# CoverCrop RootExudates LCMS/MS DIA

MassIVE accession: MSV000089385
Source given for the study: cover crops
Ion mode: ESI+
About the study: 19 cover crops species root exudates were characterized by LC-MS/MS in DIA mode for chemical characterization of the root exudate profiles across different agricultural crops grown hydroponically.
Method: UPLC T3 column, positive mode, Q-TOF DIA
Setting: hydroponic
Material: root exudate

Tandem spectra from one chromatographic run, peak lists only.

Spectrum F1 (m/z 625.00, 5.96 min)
# m/e|I
557.163|412
519.279|159
507.313|188
475.253|118
403.230|189
390.255|186
389.252|999
371.184|159
359.204|154
279.095|127
256.207|121
254.192|198
252.175|123
244.207|191
240.175|244
201.048|124
151.063|144
84.960|120

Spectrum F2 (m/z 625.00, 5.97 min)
# m/e|I
563.305|110
557.164|218
519.281|113
507.313|147
403.230|183
390.255|183
389.252|999
371.184|132
359.204|144
279.095|112
256.206|103
254.191|147
244.207|162
240.175|251
208.113|136
152.066|114
151.063|125
84.960|106

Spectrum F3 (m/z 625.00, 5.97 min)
# m/e|I
563.305|147
513.137|112
507.314|137
403.231|189
390.255|193
389.251|999
371.184|112
359.205|147
354.207|319
279.095|115
254.192|118
252.175|114
244.206|147
240.175|266
208.113|227
152.067|114
151.064|110
91.055|109

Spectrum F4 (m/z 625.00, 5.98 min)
# m/e|I
563.303|169
513.137|125
507.313|111
486.272|111
403.230|180
390.255|199
389.251|999
369.154|128
366.225|114
359.204|147
355.210|198
354.207|847
244.207|125
240.175|219
228.176|131
208.112|299
152.066|118
151.063|113

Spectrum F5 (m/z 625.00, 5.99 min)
# m/e|I
563.304|101
507.313|73
486.273|93
403.230|105
390.254|142
389.251|767
369.153|81
366.225|106
359.205|94
355.210|235
354.207|999
252.176|71
244.206|80
240.175|121
228.175|104
208.112|219
152.065|71
151.063|76

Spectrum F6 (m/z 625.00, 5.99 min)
# m/e|I
563.305|67
551.339|49
486.272|82
403.231|73
390.255|153
389.251|738
366.225|84
359.204|70
355.210|232
354.207|999
252.176|57
244.207|69
240.175|71
228.175|94
208.113|145
201.048|47
152.067|56
151.062|62

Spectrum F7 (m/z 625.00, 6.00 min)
# m/e|I
563.305|76
551.339|53
519.280|54
486.274|81
403.229|77
390.254|193
389.251|999
366.226|74
359.204|68
355.210|229
354.207|982
254.191|53
252.176|70
244.206|79
240.175|66
228.176|130
208.113|119
151.063|72

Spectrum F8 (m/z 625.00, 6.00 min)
# m/e|I
563.304|85
519.278|62
486.273|46
483.272|65
403.230|75
390.254|185
389.251|999
359.205|56
355.210|134
354.207|587
291.157|52
254.191|75
252.176|61
244.206|65
240.175|51
228.175|124
208.112|68
151.063|57

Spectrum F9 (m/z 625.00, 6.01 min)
# m/e|I
563.305|107
551.339|46
519.279|52
483.272|79
441.210|49
403.230|62
390.254|184
389.251|999
355.210|65
354.207|276
291.158|88
254.191|76
252.175|54
244.206|55
240.175|51
238.160|51
228.175|111
151.063|49

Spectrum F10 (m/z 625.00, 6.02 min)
# m/e|I
563.304|102
551.340|35
519.279|41
483.273|81
441.211|49
403.229|55
390.255|190
389.251|999
354.207|103
291.157|117
288.197|77
254.191|56
252.175|43
244.207|40
240.175|44
238.160|42
228.176|73
151.063|38

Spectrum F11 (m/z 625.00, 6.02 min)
# m/e|I
563.304|82
483.273|55
441.210|39
403.230|41
390.254|185
389.451|35
389.251|999
354.207|31
291.158|135
288.197|95
254.191|36
252.175|34
244.206|31
240.175|34
228.175|35
151.063|32

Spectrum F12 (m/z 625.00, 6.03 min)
# m/e|I
563.304|59
483.273|33
403.230|34
390.255|181
389.451|38
389.251|999
341.209|31
291.157|143
288.196|78
151.063|31
